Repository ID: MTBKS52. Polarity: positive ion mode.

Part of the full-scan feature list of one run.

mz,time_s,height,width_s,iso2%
143.963,1077,4.2e1,3,-
140.961,1077,2.5e1,5,-
525.722,1077,2.1e1,5,-
163.990,1077,1.5e1,5,-
409.794,1077,1.5e1,4,-
149.959,1078,3.9e1,10,-
380.785,1078,1.2e1,4,-
127.459,1078,1.1e1,4,-
144.986,1078,3.0e1,9,-
494.815,1078,2.9e1,4,-
117.935,1078,1.9e1,7,-
180.991,1078,1.4e1,4,-
512.830,1079,3.2e1,5,-
262.863,1079,2.3e1,5,-
136.462,1079,1.9e1,7,-
334.788,1079,1.3e1,5,-
466.830,1079,6.1e0,5,-
455.782,1079,6.1e0,5,-
174.963,1079,6.1e0,4,-
319.333,1079,5.1e0,5,-
256.892,1079,2.3e1,4,-
213.895,1079,1.7e1,4,-
361.811,1080,1.5e1,5,-
146.975,1080,2.2e1,5,-
288.890,1080,1.6e1,8,-
127.461,1080,1.2e1,4,-
103.958,1080,6.1e0,4,-
274.340,1080,6.1e0,3,-
238.374,1081,1.8e1,7,-
180.995,1081,1.4e1,8,-
163.998,1081,1.1e1,3,-
102.011,1081,1.1e1,4,-
148.477,1081,1.0e1,4,-
119.532,1081,7.3e0,5,-
538.716,1081,7.1e0,4,-
285.904,1081,2.0e1,8,-
125.964,1081,1.0e1,7,-
131.936,1082,1.5e1,3,-
481.722,1082,1.5e1,3,-
482.723,1082,9.1e0,5,-
100.016,1082,9.1e0,4,-
256.887,1083,2.7e1,4,-
160.970,1083,1.4e1,5,-
208.421,1083,9.0e0,6,-
276.905,1083,3.0e1,5,-
380.808,1083,8.1e0,5,-
334.792,1084,1.2e1,3,-
435.716,1084,8.1e0,6,-
115.971,1084,4.1e1,10,-
480.719,1084,2.9e1,13,-
318.796,1084,2.2e1,4,-
421.814,1084,1.5e1,4,-
513.820,1084,1.2e1,4,-
296.855,1084,9.1e0,3,-
101.511,1084,5.1e0,6,-
140.958,1085,2.7e1,6,-
156.008,1085,1.9e1,4,-
127.457,1085,1.1e1,4,-
147.969,1086,3.5e1,6,-
260.886,1086,2.2e1,5,-
478.720,1086,1.3e1,5,-
108.962,1086,1.2e1,3,-
671.634,1086,9.1e0,3,-
125.969,1086,8.6e0,2,-
234.947,1086,6.1e0,5,-
134.472,1086,5.1e0,4,-
481.729,1086,1.3e1,6,-
158.009,1086,1.3e1,5,-
465.801,1086,5.1e0,5,-
509.722,1087,2.6e1,10,-
598.655,1087,1.1e1,4,-
109.025,1087,1.1e1,4,-
272.899,1087,7.8e0,7,-
264.882,1087,1.2e1,5,-
581.654,1087,9.1e0,4,-
275.893,1088,3.8e1,5,-
137.983,1088,1.1e1,5,-
185.986,1088,3.2e1,4,-
140.999,1088,1.5e1,11,-
420.788,1088,8.1e0,4,-
145.934,1089,2.7e1,7,-
453.785,1089,3.0e1,5,-
509.730,1090,2.2e1,7,-
176.974,1090,7.4e0,3,-
318.953,1090,7.1e0,5,-
117.964,1090,1.5e1,7,-
136.461,1090,9.1e0,3,-
127.973,1090,7.1e0,6,-
244.878,1091,3.9e1,4,-
318.795,1091,3.0e1,6,-
512.834,1091,1.3e1,5,-
116.975,1091,5.8e0,3,-
131.973,1091,2.4e1,6,-
218.875,1091,1.2e1,5,-
416.785,1091,8.1e0,4,-
234.941,1091,8.1e0,5,-
109.966,1091,5.1e0,4,-
408.801,1092,4.4e1,6,-
364.799,1092,1.5e1,9,-
100.011,1092,8.1e0,3,-
481.717,1092,1.2e1,5,-
291.864,1092,1.2e1,3,-
185.916,1092,1.0e1,7,-
131.928,1092,9.8e0,6,-
102.949,1092,6.1e0,9,-
507.705,1092,5.1e0,5,-
143.964,1093,4.3e1,11,-
304.895,1093,2.7e1,4,-
115.972,1093,3.4e1,7,-
118.946,1093,1.0e1,4,-
124.959,1094,6.1e0,6,-
305.902,1094,1.9e1,3,-
156.007,1094,1.0e1,5,-
149.957,1094,9.4e0,3,-
160.993,1094,9.1e0,4,-
201.011,1095,2.7e1,3,-
247.866,1095,1.7e1,3,-
185.987,1096,2.6e1,4,-
102.097,1096,1.3e1,4,-
146.939,1097,8.2e0,5,-
186.964,1097,4.5e1,8,-
111.969,1097,3.5e1,4,-
131.930,1097,8.1e0,4,-
114.077,1097,5.1e0,8,-
158.006,1098,1.2e1,7,-
341.843,1098,5.1e0,4,-
184.984,1098,1.4e1,4,-
125.966,1098,9.1e0,4,-
153.957,1098,5.1e0,4,-
131.932,1099,1.0e1,3,-
235.867,1099,6.1e0,6,-
100.934,1099,7.1e0,5,-
105.954,1099,6.1e0,5,-
260.884,1100,9.9e0,3,-
193.924,1100,1.4e1,8,-
101.968,1100,6.6e0,4,-
414.744,1101,9.1e0,6,-
185.986,1102,2.1e1,4,-
135.948,1102,1.3e1,10,-
129.963,1102,9.1e0,3,-
363.794,1102,1.7e1,4,-
183.988,1102,8.1e0,3,-
263.870,1103,2.4e1,5,-
156.971,1104,1.0e1,3,-
156.012,1104,9.1e0,5,-
512.822,1104,6.1e0,4,-
408.789,1104,2.2e1,5,-
107.952,1105,8.1e0,6,-
102.092,1105,1.4e1,7,-
480.725,1105,9.2e0,5,-
101.968,1106,6.1e0,3,-
159.971,1106,4.1e1,12,-
234.946,1106,8.1e0,2,-
141.000,1106,7.7e0,3,-
117.937,1107,2.4e1,8,-
115.973,1107,2.0e1,4,-
287.895,1107,1.9e1,6,-
235.872,1107,1.0e1,3,-
118.947,1107,2.8e1,4,-
111.020,1108,1.3e1,3,-
112.961,1108,1.2e1,4,-
263.867,1108,2.5e1,7,-
143.963,1109,3.5e1,12,-
185.983,1109,1.9e1,4,-
155.976,1110,5.1e0,6,-
158.005,1110,9.6e0,3,-
101.961,1110,7.1e0,10,-
217.868,1110,6.1e0,4,-
281.058,1110,6.1e0,4,-
246.868,1111,4.7e1,4,-
100.939,1111,1.5e1,6,-
186.962,1112,3.2e1,9,-
125.968,1112,9.1e0,6,-
247.864,1112,7.1e0,5,-
149.958,1112,5.1e0,3,-
258.892,1113,4.5e1,9,-
111.972,1113,1.4e1,5,-
121.129,1115,5.1e0,8,-
182.992,1115,1.6e1,4,-
107.956,1115,8.1e0,7,-
155.004,1116,3.2e1,9,-
140.952,1116,8.1e0,3,-
128.952,1116,3.2e1,4,-
246.869,1117,3.1e1,3,-
141.006,1117,5.1e0,5,-
145.932,1118,2.2e1,3,-
144.967,1119,8.1e0,4,-
235.877,1119,1.0e1,5,-
111.968,1119,8.7e0,4,-
103.958,1119,5.1e0,3,-
453.788,1120,1.0e1,5,-
118.944,1121,4.1e1,22,-
155.006,1121,2.7e1,4,-
202.019,1121,9.1e0,5,-
117.939,1122,2.9e1,11,-
102.093,1122,1.4e1,6,-
246.869,1122,2.4e1,7,-
118.948,1123,4.4e1,4,-
112.964,1123,8.5e0,7,-
512.830,1123,8.1e0,3,-
